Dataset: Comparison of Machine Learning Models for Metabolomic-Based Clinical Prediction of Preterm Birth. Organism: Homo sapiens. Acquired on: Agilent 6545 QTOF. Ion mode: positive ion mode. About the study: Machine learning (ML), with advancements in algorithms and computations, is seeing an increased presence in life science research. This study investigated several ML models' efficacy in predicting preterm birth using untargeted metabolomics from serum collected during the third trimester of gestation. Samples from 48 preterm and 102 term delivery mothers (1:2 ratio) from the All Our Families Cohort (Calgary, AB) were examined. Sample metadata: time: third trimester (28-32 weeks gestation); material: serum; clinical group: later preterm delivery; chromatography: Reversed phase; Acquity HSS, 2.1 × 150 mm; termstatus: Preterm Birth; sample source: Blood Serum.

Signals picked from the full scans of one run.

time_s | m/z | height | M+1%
658 | 523.861 | 7.5e2 | -
658 | 635.432 | 5.2e2 | -
660 | 485.293 | 5.0e2 | -
660 | 621.398 | 9.1e2 | -
661 | 591.406 | 6.6e2 | -
661 | 253.143 | 7.2e2 | -
661 | 505.329 | 4.9e2 | -
661 | 621.900 | 6.2e2 | -
662 | 309.205 | 1.1e3 | -
662 | 547.379 | 1.1e3 | -
662 | 257.174 | 6.6e2 | -
663 | 409.265 | 1.3e3 | 42
663 | 353.207 | 1.0e3 | -
663 | 795.542 | 9.0e2 | -
664 | 501.848 | 7.9e2 | 64
664 | 503.354 | 1.8e3 | -
664 | 504.326 | 2.3e3 | 54
665 | 327.229 | 1.6e3 | 23
665 | 331.222 | 1.3e3 | -
665 | 459.328 | 2.5e3 | 23
666 | 605.421 | 6.3e2 | -
666 | 415.301 | 3.6e3 | 19
667 | 186.584 | 1.5e3 | -
667 | 166.070 | 6.8e2 | -
668 | 599.386 | 1.0e3 | 66
668 | 350.325 | 5.1e2 | -
668 | 284.226 | 7.7e2 | -
668 | 203.971 | 5.6e2 | -
669 | 581.364 | 5.5e2 | -
670 | 482.313 | 1.8e3 | -
671 | 482.814 | 9.5e2 | -
672 | 297.239 | 7.0e2 | -
673 | 361.176 | 1.9e3 | 23
673 | 751.515 | 7.9e2 | 41
674 | 479.834 | 7.1e2 | -
674 | 577.373 | 1.0e3 | 30
674 | 545.307 | 5.6e2 | -
675 | 577.874 | 6.7e2 | 46
676 | 349.176 | 1.8e3 | 22
677 | 391.186 | 9.6e2 | -
678 | 460.268 | 5.7e2 | -
678 | 439.187 | 1.0e3 | 26
678 | 211.112 | 4.9e2 | -
680 | 509.307 | 7.0e2 | -
680 | 384.252 | 5.0e2 | -
680 | 555.360 | 1.1e3 | 64
681 | 460.299 | 1.4e3 | 45
681 | 321.238 | 5.4e2 | -
682 | 457.822 | 4.9e2 | -
684 | 707.489 | 5.8e2 | -
685 | 201.976 | 1.1e3 | -
685 | 361.176 | 1.8e3 | -
687 | 336.288 | 6.6e2 | -
687 | 327.228 | 8.6e2 | -
688 | 561.396 | 6.7e2 | -
689 | 533.347 | 1.0e3 | 25
690 | 325.212 | 8.6e2 | -
690 | 353.173 | 5.4e2 | -
690 | 533.848 | 6.1e2 | -
690 | 348.288 | 5.1e2 | -
690 | 315.228 | 5.1e2 | -
691 | 517.369 | 6.4e2 | -
691 | 530.868 | 4.9e2 | -
691 | 438.286 | 7.5e2 | 49
692 | 223.988 | 6.0e2 | -
693 | 233.190 | 7.8e2 | -
693 | 473.343 | 7.0e2 | -
693 | 429.317 | 7.5e2 | -
696 | 512.502 | 2.1e3 | 32
697 | 368.423 | 9.9e2 | -
700 | 511.333 | 8.5e2 | -
702 | 311.218 | 6.6e2 | -
702 | 517.370 | 6.2e2 | -
702 | 549.338 | 9.2e2 | -
703 | 473.343 | 6.8e2 | -
705 | 429.317 | 8.1e2 | -
705 | 489.320 | 6.3e2 | -
705 | 297.239 | 1.6e3 | -
706 | 315.228 | 1.3e3 | -
706 | 341.264 | 1.1e3 | -
706 | 385.291 | 7.6e2 | -
707 | 332.278 | 1.4e3 | 25
707 | 199.169 | 1.3e3 | -
707 | 111.117 | 1.3e3 | -
709 | 359.150 | 1.0e3 | -
709 | 313.233 | 5.8e2 | -
710 | 303.230 | 6.4e2 | -
715 | 335.150 | 2.4e3 | 21
715 | 279.231 | 6.1e2 | -
716 | 466.533 | 1.8e3 | 32
716 | 473.286 | 1.3e3 | 28
716 | 496.361 | 8.5e2 | -
719 | 355.281 | 1.3e3 | -
719 | 311.254 | 1.9e3 | -
719 | 378.356 | 5.7e2 | -
721 | 540.534 | 3.2e3 | 35
721 | 489.353 | 1.6e3 | 30
721 | 509.379 | 7.0e2 | -
721 | 498.377 | 5.7e2 | -
721 | 475.337 | 5.2e2 | -
